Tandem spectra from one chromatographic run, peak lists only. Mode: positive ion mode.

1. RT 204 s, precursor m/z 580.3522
{"peak_list": [[167.072, 11], [265.137, 18], [267.118, 8], [267.154, 35], [268.084, 6], [337.102, 100], [338.102, 15], [365.136, 7], [387.146, 6], [578.234, 6]]}

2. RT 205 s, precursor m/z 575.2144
{"peak_list": [[149.059, 28], [233.079, 16], [261.109, 34], [263.051, 11], [337.102, 97], [338.112, 14], [365.135, 100], [366.144, 36], [387.156, 11], [575.209, 85]]}

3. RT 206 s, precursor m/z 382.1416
{"peak_list": [[106.062, 98], [114.033, 35], [118.062, 58], [145.074, 40], [160.037, 35], [173.067, 52], [178.082, 100], [187.051, 49], [201.063, 50], [213.060, 49]]}

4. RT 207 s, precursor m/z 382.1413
{"peak_list": [[105.029, 30], [106.062, 100], [114.032, 47], [118.061, 32], [145.070, 34], [178.083, 61], [187.052, 61], [201.064, 36], [214.066, 40], [233.088, 30]]}

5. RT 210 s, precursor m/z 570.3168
{"peak_list": [[139.035, 4], [181.045, 4], [189.091, 4], [233.114, 5], [249.109, 58], [250.113, 11], [253.140, 4], [267.122, 4], [337.105, 5], [570.314, 100]]}

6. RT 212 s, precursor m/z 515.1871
{"peak_list": [[151.034, 10], [167.029, 8], [181.049, 49], [253.098, 7], [262.065, 9], [266.092, 8], [267.157, 12], [268.157, 11], [356.139, 8], [515.185, 100]]}

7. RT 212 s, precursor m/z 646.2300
{"peak_list": [[149.057, 100], [150.059, 8], [181.050, 23], [231.141, 7], [265.139, 7], [267.155, 9], [307.148, 8], [329.159, 7], [337.102, 51], [338.104, 10]]}

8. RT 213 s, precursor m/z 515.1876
{"peak_list": [[105.030, 9], [181.040, 22], [247.078, 12], [249.109, 10], [267.154, 71], [268.158, 78], [269.156, 12], [297.088, 7], [383.103, 8], [515.190, 100]]}

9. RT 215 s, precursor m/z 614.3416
{"peak_list": [[105.040, 11], [147.072, 10], [181.049, 19], [182.053, 15], [201.093, 11], [249.108, 58], [250.113, 21], [267.152, 36], [269.159, 12], [614.341, 100]]}

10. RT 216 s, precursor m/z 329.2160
{"peak_list": [[105.029, 78], [149.056, 100], [175.121, 9], [177.040, 10], [211.071, 30], [221.093, 9], [223.070, 10], [225.093, 13], [229.075, 11], [301.130, 9]]}

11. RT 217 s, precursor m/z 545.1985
{"peak_list": [[181.051, 12], [232.065, 8], [233.083, 12], [305.134, 9], [337.104, 100], [338.111, 11], [387.119, 8], [515.184, 8], [529.188, 8], [545.196, 97]]}

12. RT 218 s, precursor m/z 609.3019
{"peak_list": [[265.139, 4], [267.153, 100], [268.158, 15], [293.132, 7], [337.104, 6], [365.134, 26]]}

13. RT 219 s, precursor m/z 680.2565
{"peak_list": [[337.103, 47], [338.108, 10], [365.135, 100], [366.137, 23]]}

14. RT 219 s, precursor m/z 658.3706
{"peak_list": [[149.057, 7], [173.079, 14], [181.046, 10], [191.107, 6], [199.059, 7], [267.154, 6], [311.179, 6], [325.095, 8], [338.114, 9], [658.369, 100]]}

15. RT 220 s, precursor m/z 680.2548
{"peak_list": [[337.103, 50], [338.107, 13], [365.133, 100], [366.138, 29]]}

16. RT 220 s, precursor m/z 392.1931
{"peak_list": [[105.046, 9], [135.043, 9], [136.047, 9], [215.020, 19], [229.090, 14], [260.147, 100], [261.149, 26], [269.116, 11], [276.065, 9], [331.191, 9]]}

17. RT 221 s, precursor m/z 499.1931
{"peak_list": [[151.036, 9], [181.047, 100], [182.049, 13], [204.027, 7], [249.105, 8], [261.100, 10], [283.019, 7], [291.039, 7], [337.100, 12], [499.193, 76]]}

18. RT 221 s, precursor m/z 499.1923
{"peak_list": [[110.055, 7], [133.094, 9], [151.030, 14], [153.051, 8], [181.046, 58], [216.118, 7], [291.115, 9], [337.110, 8], [415.137, 7], [499.191, 100]]}

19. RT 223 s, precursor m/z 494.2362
{"peak_list": [[181.048, 27], [195.078, 22], [211.069, 34], [223.073, 33], [237.088, 47], [238.096, 28], [265.136, 35], [279.133, 100], [280.140, 24], [297.145, 68]]}

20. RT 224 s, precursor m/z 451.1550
{"peak_list": [[95.010, 9], [106.028, 13], [153.055, 9], [154.058, 19], [185.079, 58], [201.001, 11], [215.022, 15], [265.140, 10], [319.107, 12], [451.156, 100]]}

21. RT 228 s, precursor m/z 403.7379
{"peak_list": [[89.054, 100], [133.080, 61], [167.066, 76], [177.114, 59], [187.069, 69], [217.081, 59], [233.069, 84], [265.173, 59], [330.108, 83], [345.121, 58]]}

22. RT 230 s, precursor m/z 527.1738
{"peak_list": [[153.051, 12], [155.066, 13], [181.047, 100], [185.080, 18]]}

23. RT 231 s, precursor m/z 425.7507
{"peak_list": [[89.054, 46], [133.084, 100], [134.083, 29], [167.067, 48], [177.110, 68], [180.988, 26], [221.131, 35], [225.144, 25], [283.178, 36], [403.209, 42]]}

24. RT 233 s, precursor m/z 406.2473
{"peak_list": [[105.027, 17], [132.055, 12], [177.112, 11], [215.058, 12], [225.146, 28], [261.155, 11], [272.149, 100], [273.148, 17], [275.186, 13], [334.149, 12]]}

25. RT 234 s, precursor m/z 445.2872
{"peak_list": [[89.056, 52], [133.081, 100], [134.085, 37], [177.108, 31], [221.135, 29], [261.108, 58], [263.077, 40], [263.124, 27], [389.167, 40], [437.224, 25]]}

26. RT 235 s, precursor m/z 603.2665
{"peak_list": [[227.057, 21], [245.065, 27], [263.078, 76], [264.078, 9], [281.088, 8], [337.108, 6], [365.134, 13], [415.161, 100], [416.165, 28], [433.173, 8]]}

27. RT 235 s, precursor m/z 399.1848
{"peak_list": [[191.073, 21], [193.071, 19], [211.090, 63], [229.090, 100], [230.090, 15], [247.099, 95], [248.103, 19], [249.099, 14], [263.080, 14], [381.178, 14]]}

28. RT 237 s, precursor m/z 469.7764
{"peak_list": [[89.055, 37], [133.083, 100], [144.072, 10], [155.097, 9], [166.085, 11], [177.107, 38], [221.139, 14], [261.105, 12], [283.174, 22], [467.262, 10]]}

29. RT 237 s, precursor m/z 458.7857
{"peak_list": [[89.055, 39], [133.082, 100], [147.076, 13], [177.111, 40], [268.089, 15], [271.091, 12], [275.125, 13], [276.148, 13], [283.171, 12], [457.229, 26]]}

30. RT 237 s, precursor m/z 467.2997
{"peak_list": [[89.053, 40], [111.069, 17], [133.082, 100], [175.094, 17], [177.108, 74], [178.112, 24], [221.136, 34], [281.075, 13], [283.171, 29], [355.122, 13]]}

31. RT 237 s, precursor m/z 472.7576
{"peak_list": [[89.055, 17], [117.088, 9], [133.081, 29], [166.086, 21], [177.105, 19], [233.072, 9], [283.177, 13], [316.083, 9], [470.252, 9], [472.759, 100]]}

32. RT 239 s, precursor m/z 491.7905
{"peak_list": [[89.054, 40], [133.082, 100], [177.107, 87], [221.133, 38], [233.076, 44], [267.051, 32], [279.070, 34], [281.130, 32], [285.062, 48], [388.107, 52]]}

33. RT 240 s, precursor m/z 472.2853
{"peak_list": [[89.054, 13], [113.054, 11], [133.082, 15], [230.071, 10], [233.077, 96], [261.107, 91], [262.110, 20], [263.122, 100], [265.136, 17], [283.023, 15]]}

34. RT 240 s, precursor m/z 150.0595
{"peak_list": [[77.034, 53], [95.046, 4], [105.029, 100], [106.034, 10]]}

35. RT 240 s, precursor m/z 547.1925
{"peak_list": [[181.045, 4], [233.075, 13], [337.103, 100], [338.105, 20]]}

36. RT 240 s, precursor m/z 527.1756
{"peak_list": [[140.043, 5], [153.052, 7], [155.068, 5], [181.046, 100], [182.050, 11], [185.078, 18], [199.057, 5], [325.082, 4]]}

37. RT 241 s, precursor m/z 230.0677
{"peak_list": [[105.029, 100], [106.033, 16], [149.056, 81], [150.060, 15], [160.989, 5], [178.999, 9], [197.009, 12], [202.013, 4], [215.020, 27]]}

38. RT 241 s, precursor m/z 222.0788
{"peak_list": [[105.030, 67], [106.031, 7], [121.027, 11], [147.047, 10], [149.057, 11], [163.021, 17], [181.032, 24], [199.043, 100], [200.042, 14], [201.038, 24]]}

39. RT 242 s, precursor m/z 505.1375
{"peak_list": [[160.987, 17], [178.997, 16], [197.009, 16], [215.020, 76], [249.042, 24], [267.052, 56], [285.062, 100], [286.068, 15], [295.046, 60], [313.057, 46]]}

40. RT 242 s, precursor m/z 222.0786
{"peak_list": [[105.030, 56], [106.033, 8], [149.057, 8], [163.021, 14], [181.033, 18], [182.032, 5], [199.042, 100], [200.045, 24], [201.042, 17], [207.047, 6]]}

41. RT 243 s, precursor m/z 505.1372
{"peak_list": [[160.987, 15], [178.998, 17], [197.010, 28], [215.020, 94], [233.030, 11], [249.042, 24], [267.051, 70], [285.062, 100], [295.048, 54], [313.059, 47]]}

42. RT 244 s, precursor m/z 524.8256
{"peak_list": [[133.082, 36], [177.109, 16], [181.046, 100], [185.073, 8], [313.126, 7], [325.094, 8], [330.040, 7], [343.100, 13], [479.141, 6], [523.263, 8]]}

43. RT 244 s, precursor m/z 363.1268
{"peak_list": [[105.030, 90], [107.048, 27], [163.071, 100], [164.074, 69], [233.063, 27], [257.066, 26], [269.088, 33], [285.060, 27], [317.027, 29], [347.005, 33]]}

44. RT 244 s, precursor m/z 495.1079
{"peak_list": [[107.044, 24], [151.035, 52], [197.008, 19], [215.022, 99], [223.076, 20], [237.086, 30], [267.051, 54], [279.134, 22], [285.063, 100], [303.028, 28]]}

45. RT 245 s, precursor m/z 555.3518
{"peak_list": [[87.040, 16], [89.055, 39], [133.082, 100], [177.108, 86], [210.110, 15], [221.137, 26], [283.175, 19], [309.192, 12], [347.007, 26], [365.019, 68]]}

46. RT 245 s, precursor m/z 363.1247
{"peak_list": [[105.029, 100], [106.032, 30], [163.071, 56], [164.073, 42], [215.020, 37], [223.074, 36], [237.078, 33], [267.046, 29], [285.057, 37], [353.105, 28]]}

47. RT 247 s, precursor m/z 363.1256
{"peak_list": [[105.027, 99], [163.072, 100], [164.074, 48], [195.060, 57], [215.021, 48], [225.094, 41], [247.086, 42], [258.081, 88], [285.061, 69], [353.096, 55]]}

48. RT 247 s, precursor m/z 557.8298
{"peak_list": [[89.054, 35], [133.082, 100], [177.107, 39], [181.049, 17], [337.104, 77], [353.100, 17], [371.121, 25], [499.189, 25], [515.156, 65], [533.176, 31]]}

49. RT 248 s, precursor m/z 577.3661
{"peak_list": [[89.056, 8], [133.083, 13], [177.108, 12], [233.075, 8], [261.107, 7], [263.085, 9], [337.104, 28], [338.105, 7], [365.134, 100], [366.137, 27]]}

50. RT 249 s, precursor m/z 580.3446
{"peak_list": [[133.083, 46], [177.110, 41], [221.133, 27], [263.089, 63], [267.154, 27], [283.170, 21], [337.104, 100], [338.108, 35], [367.132, 26], [367.175, 19]]}

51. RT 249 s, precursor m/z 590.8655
{"peak_list": [[133.082, 100], [177.109, 75], [219.126, 16], [265.159, 17], [277.101, 83], [277.137, 31], [337.103, 68], [365.133, 96], [366.135, 18], [589.321, 24]]}

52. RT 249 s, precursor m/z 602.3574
{"peak_list": [[89.055, 27], [133.082, 77], [166.087, 21], [177.109, 100], [181.048, 26], [263.087, 34], [289.141, 21], [291.156, 19], [337.101, 33], [365.134, 65]]}

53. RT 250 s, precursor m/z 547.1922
{"peak_list": [[233.075, 11], [337.103, 100], [338.105, 19]]}

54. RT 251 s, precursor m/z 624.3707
{"peak_list": [[89.056, 29], [133.084, 94], [144.072, 39], [175.090, 22], [177.110, 100], [188.101, 30], [221.139, 24], [239.147, 43], [337.101, 60], [622.037, 30]]}

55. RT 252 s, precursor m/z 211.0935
{"peak_list": [[77.036, 23], [77.050, 6], [105.029, 100], [106.032, 12], [149.055, 17], [163.075, 5], [177.035, 5], [191.056, 5], [199.045, 11], [209.070, 19]]}

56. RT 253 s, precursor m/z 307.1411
{"peak_list": [[155.036, 10], [173.044, 12], [191.056, 32], [209.067, 100], [210.067, 7], [227.078, 15]]}

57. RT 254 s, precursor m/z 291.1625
{"peak_list": [[105.031, 9], [157.067, 7], [175.080, 32], [191.054, 13], [193.090, 100], [194.091, 18], [195.088, 18], [209.068, 20], [256.142, 7], [273.155, 13]]}

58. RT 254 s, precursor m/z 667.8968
{"peak_list": [[89.057, 28], [131.065, 13], [133.082, 70], [177.108, 100], [178.116, 15], [221.137, 18], [276.153, 20], [283.176, 20], [337.103, 30], [365.140, 14]]}

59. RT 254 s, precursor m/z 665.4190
{"peak_list": [[89.055, 28], [133.082, 100], [166.084, 33], [177.109, 66], [221.138, 43], [265.167, 19], [323.148, 24], [337.101, 41], [349.195, 39], [659.394, 20]]}

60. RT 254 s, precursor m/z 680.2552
{"peak_list": [[337.104, 45], [338.106, 10], [365.135, 100], [366.137, 19]]}

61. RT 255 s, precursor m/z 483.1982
{"peak_list": [[121.100, 5], [149.056, 11], [209.067, 8], [211.139, 5], [215.018, 13], [297.027, 5], [320.146, 7], [467.242, 5], [481.188, 5], [483.199, 100]]}

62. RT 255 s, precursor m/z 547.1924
{"peak_list": [[233.075, 14], [337.103, 100], [338.106, 16]]}

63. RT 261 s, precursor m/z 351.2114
{"peak_list": [[160.986, 6], [179.012, 5], [183.104, 5], [192.988, 5], [197.012, 11], [215.015, 7], [333.201, 10], [337.114, 5], [349.199, 7], [351.211, 100]]}

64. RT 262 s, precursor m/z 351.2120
{"peak_list": [[105.029, 12], [162.100, 7], [187.075, 6], [197.006, 10], [215.020, 11], [229.106, 8], [247.087, 6], [333.204, 10], [349.187, 7], [351.210, 100]]}

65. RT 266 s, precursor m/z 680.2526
{"peak_list": [[337.103, 46], [338.105, 10], [365.133, 100], [366.138, 25], [367.140, 4]]}

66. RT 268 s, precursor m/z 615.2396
{"peak_list": [[83.046, 7], [133.082, 12], [166.087, 7], [177.108, 9], [231.114, 9], [316.106, 10], [337.116, 9], [338.104, 7], [365.133, 8], [615.240, 100]]}

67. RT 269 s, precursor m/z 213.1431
{"peak_list": [[91.054, 14], [97.987, 7], [105.031, 100], [106.031, 13], [107.044, 14], [149.058, 15], [173.114, 6], [179.999, 6], [184.009, 8], [197.006, 6]]}

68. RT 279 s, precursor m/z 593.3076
{"peak_list": [[184.073, 6], [233.074, 4], [277.172, 13], [337.099, 14], [365.133, 100], [366.133, 23], [367.143, 6]]}

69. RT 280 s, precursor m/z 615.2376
{"peak_list": [[91.053, 11], [261.106, 14], [265.171, 14], [337.099, 16], [338.118, 22], [365.125, 11], [381.270, 10], [527.618, 11], [576.181, 10], [615.237, 100]]}

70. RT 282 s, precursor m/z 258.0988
{"peak_list": [[105.029, 100], [106.033, 8], [160.984, 4], [163.072, 25], [164.075, 8], [197.009, 10], [215.019, 30]]}

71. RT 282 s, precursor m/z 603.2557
{"peak_list": [[261.106, 12], [365.134, 100], [366.137, 17]]}

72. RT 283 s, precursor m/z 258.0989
{"peak_list": [[105.029, 100], [106.034, 20], [115.039, 6], [116.986, 6], [159.117, 6], [160.988, 9], [163.071, 24], [186.935, 6], [215.020, 12], [216.024, 7]]}

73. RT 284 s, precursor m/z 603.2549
{"peak_list": [[261.107, 19], [365.132, 100], [366.138, 22]]}

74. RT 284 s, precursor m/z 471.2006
{"peak_list": [[147.043, 5], [161.057, 6], [162.066, 7], [163.071, 5], [233.075, 36], [235.075, 6], [261.106, 100], [262.108, 17], [309.145, 9], [310.152, 5]]}

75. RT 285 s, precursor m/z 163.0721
{"peak_list": [[77.034, 32], [78.036, 6], [105.028, 100], [105.077, 4], [106.033, 13]]}

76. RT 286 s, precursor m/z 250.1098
{"peak_list": [[105.029, 100], [163.071, 23], [181.031, 22], [199.041, 82], [200.044, 26], [203.052, 27], [221.063, 47], [239.075, 67], [240.076, 22], [241.073, 23]]}

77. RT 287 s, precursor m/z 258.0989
{"peak_list": [[105.029, 100], [106.032, 13], [160.987, 8], [163.072, 31], [164.073, 7], [179.000, 7], [197.009, 13], [215.020, 27]]}

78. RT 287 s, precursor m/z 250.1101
{"peak_list": [[105.030, 100], [135.048, 20], [181.030, 22], [199.041, 92], [200.043, 21], [201.041, 20], [221.061, 34], [239.075, 57], [240.073, 14], [241.073, 21]]}

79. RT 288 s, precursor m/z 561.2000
{"peak_list": [[178.998, 14], [215.020, 52], [261.106, 13], [277.073, 13], [295.084, 45], [313.094, 63], [323.079, 100], [324.083, 10], [341.089, 63], [342.089, 10]]}

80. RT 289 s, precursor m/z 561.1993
{"peak_list": [[197.007, 26], [215.021, 38], [261.107, 20], [295.087, 35], [313.098, 67], [323.080, 100], [324.077, 26], [337.101, 17], [341.089, 67], [342.091, 21]]}

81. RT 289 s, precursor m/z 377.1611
{"peak_list": [[105.029, 29], [149.058, 12], [163.074, 8], [191.056, 16], [197.007, 9], [215.021, 46], [258.099, 100], [295.086, 35], [313.090, 30], [314.098, 15]]}

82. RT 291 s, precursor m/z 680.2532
{"peak_list": [[337.103, 35], [338.109, 7], [365.133, 100], [366.137, 19], [367.141, 4], [445.231, 7]]}

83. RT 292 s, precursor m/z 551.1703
{"peak_list": [[197.008, 17], [215.020, 73], [261.104, 17], [277.075, 29], [295.082, 74], [313.052, 21], [313.094, 100], [314.099, 20], [331.062, 94], [333.058, 33]]}

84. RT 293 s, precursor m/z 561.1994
{"peak_list": [[160.987, 12], [197.010, 19], [215.020, 60], [261.107, 17], [277.073, 17], [295.083, 60], [313.093, 67], [323.079, 100], [324.080, 19], [341.089, 74]]}

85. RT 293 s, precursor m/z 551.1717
{"peak_list": [[197.009, 30], [215.021, 70], [277.077, 18], [295.083, 87], [296.090, 17], [313.051, 25], [313.094, 100], [331.060, 85], [332.063, 17], [333.054, 16]]}

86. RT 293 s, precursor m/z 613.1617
{"peak_list": [[160.988, 5], [271.014, 11], [295.082, 8], [313.095, 17], [329.085, 5], [375.040, 36], [377.191, 8], [393.051, 100], [394.062, 8], [395.047, 8]]}

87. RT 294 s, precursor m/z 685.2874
{"peak_list": [[295.081, 29], [313.097, 28], [353.225, 46], [369.198, 16], [371.225, 21], [445.233, 25], [447.165, 69], [448.165, 27], [465.180, 100], [466.180, 18]]}

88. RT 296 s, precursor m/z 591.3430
{"peak_list": [[231.104, 5], [261.107, 100], [262.111, 13], [271.135, 8], [335.205, 13], [337.101, 7], [353.226, 94], [354.235, 14], [355.213, 8], [371.229, 11]]}

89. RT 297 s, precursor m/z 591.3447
{"peak_list": [[149.057, 14], [259.089, 12], [261.108, 90], [262.111, 10], [337.100, 27], [353.085, 10], [353.224, 100], [354.236, 41], [365.133, 13], [371.226, 22]]}

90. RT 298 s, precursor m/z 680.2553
{"peak_list": [[337.102, 56], [338.105, 13], [353.226, 12], [365.134, 100], [366.139, 28]]}

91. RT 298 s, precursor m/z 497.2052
{"peak_list": [[259.091, 56], [260.093, 7], [261.107, 100], [262.111, 14], [317.131, 4], [437.174, 6]]}

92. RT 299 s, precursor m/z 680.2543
{"peak_list": [[337.103, 45], [338.106, 12], [353.223, 5], [365.134, 100], [366.137, 20], [367.141, 6]]}

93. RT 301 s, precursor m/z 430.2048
{"peak_list": [[105.031, 29], [113.053, 7], [142.075, 6], [147.076, 5], [149.056, 100], [150.061, 12], [175.109, 8], [193.083, 7], [235.129, 15], [261.104, 6]]}

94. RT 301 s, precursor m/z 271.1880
{"peak_list": [[77.029, 9], [104.052, 9], [105.029, 100], [106.032, 38], [123.060, 10], [139.000, 9], [149.054, 65], [181.039, 8], [199.045, 9], [209.072, 9]]}

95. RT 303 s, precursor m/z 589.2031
{"peak_list": [[109.062, 7], [159.114, 5], [261.113, 8], [275.088, 43], [337.065, 6], [337.104, 100], [338.108, 22], [351.214, 5], [365.130, 6], [399.071, 6]]}

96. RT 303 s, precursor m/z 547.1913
{"peak_list": [[233.077, 15], [337.102, 100], [338.106, 17]]}

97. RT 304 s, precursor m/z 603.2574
{"peak_list": [[259.091, 18], [260.097, 5], [261.108, 15], [365.134, 100], [366.137, 25]]}

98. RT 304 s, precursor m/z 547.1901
{"peak_list": [[233.073, 14], [337.102, 100], [338.102, 22]]}

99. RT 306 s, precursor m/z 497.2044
{"peak_list": [[175.111, 4], [259.091, 100], [260.095, 14], [261.107, 48], [262.108, 4], [377.151, 5], [437.179, 7], [497.202, 8]]}

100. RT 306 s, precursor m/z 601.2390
{"peak_list": [[259.090, 23], [261.107, 29], [365.132, 100], [366.137, 18]]}

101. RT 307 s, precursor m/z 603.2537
{"peak_list": [[259.093, 10], [261.108, 20], [365.134, 100], [366.141, 12], [367.136, 8]]}

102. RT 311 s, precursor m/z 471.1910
{"peak_list": [[105.031, 7], [220.040, 8], [223.133, 11], [227.055, 14], [227.137, 9], [233.073, 15], [234.079, 10], [245.070, 14], [261.107, 100], [263.079, 18]]}

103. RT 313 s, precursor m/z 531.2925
{"peak_list": [[209.103, 10], [259.086, 19], [261.106, 100], [262.109, 25], [294.071, 11], [321.167, 11], [337.103, 46], [338.107, 10], [353.206, 12], [531.295, 18]]}

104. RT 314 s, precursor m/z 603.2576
{"peak_list": [[261.110, 24], [283.165, 4], [337.107, 16], [365.134, 100], [366.137, 19], [367.137, 8]]}

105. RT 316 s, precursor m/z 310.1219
{"peak_list": [[100.017, 21], [102.987, 7], [116.013, 100], [117.021, 8], [118.027, 24], [134.069, 7], [136.929, 7], [166.952, 96], [183.026, 6], [184.965, 17]]}

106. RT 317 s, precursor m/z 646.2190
{"peak_list": [[140.010, 26], [149.056, 44], [177.026, 35], [195.040, 9], [315.118, 8], [332.104, 100], [333.105, 21], [335.179, 8], [335.215, 7], [337.104, 36]]}

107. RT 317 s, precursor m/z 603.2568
{"peak_list": [[261.106, 23], [262.109, 14], [291.157, 8], [337.100, 12], [365.135, 100], [366.140, 31]]}

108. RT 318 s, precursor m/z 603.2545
{"peak_list": [[261.107, 29], [337.104, 15], [365.135, 100], [366.136, 33], [367.114, 5]]}

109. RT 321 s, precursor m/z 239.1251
{"peak_list": [[77.034, 17], [86.089, 7], [105.029, 100], [105.051, 8], [106.031, 18], [127.001, 7], [128.055, 6], [142.075, 7], [208.088, 6], [216.021, 7]]}

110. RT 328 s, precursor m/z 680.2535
{"peak_list": [[337.103, 54], [338.104, 9], [365.134, 100], [366.139, 20]]}

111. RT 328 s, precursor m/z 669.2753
{"peak_list": [[171.121, 10], [209.126, 11], [227.140, 25], [233.075, 13], [337.102, 43], [353.094, 33], [549.233, 43], [609.251, 100], [610.250, 16], [669.271, 94]]}

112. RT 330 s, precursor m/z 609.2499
{"peak_list": [[261.104, 18], [277.175, 21], [293.172, 33], [337.101, 100], [338.105, 17], [353.096, 50], [489.207, 20], [549.234, 62], [550.236, 18], [609.249, 61]]}

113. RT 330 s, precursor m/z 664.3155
{"peak_list": [[169.097, 4], [227.138, 5], [337.102, 44], [338.105, 7], [353.097, 100], [354.101, 10]]}

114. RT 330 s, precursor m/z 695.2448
{"peak_list": [[337.102, 8], [353.098, 88], [354.101, 16], [365.134, 100], [366.138, 16]]}

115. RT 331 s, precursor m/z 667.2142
{"peak_list": [[227.142, 5], [337.103, 46], [338.105, 10], [353.098, 100], [354.101, 19], [549.230, 5], [609.250, 11]]}

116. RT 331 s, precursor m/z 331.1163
{"peak_list": [[105.029, 81], [106.032, 4], [121.024, 85], [122.029, 11], [149.056, 100], [150.059, 7], [165.051, 39]]}

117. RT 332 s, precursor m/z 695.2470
{"peak_list": [[337.103, 8], [353.097, 88], [354.098, 17], [365.135, 100], [366.137, 22], [381.132, 6]]}

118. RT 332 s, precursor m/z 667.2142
{"peak_list": [[169.096, 4], [227.141, 8], [287.162, 4], [337.103, 54], [338.104, 8], [353.098, 100], [354.101, 17], [549.229, 6], [609.251, 13]]}

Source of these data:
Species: Homo sapiens
MS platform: maXis
Study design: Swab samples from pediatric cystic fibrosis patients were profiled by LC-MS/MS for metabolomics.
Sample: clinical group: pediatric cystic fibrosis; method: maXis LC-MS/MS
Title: Pediatric CF samples
Accession: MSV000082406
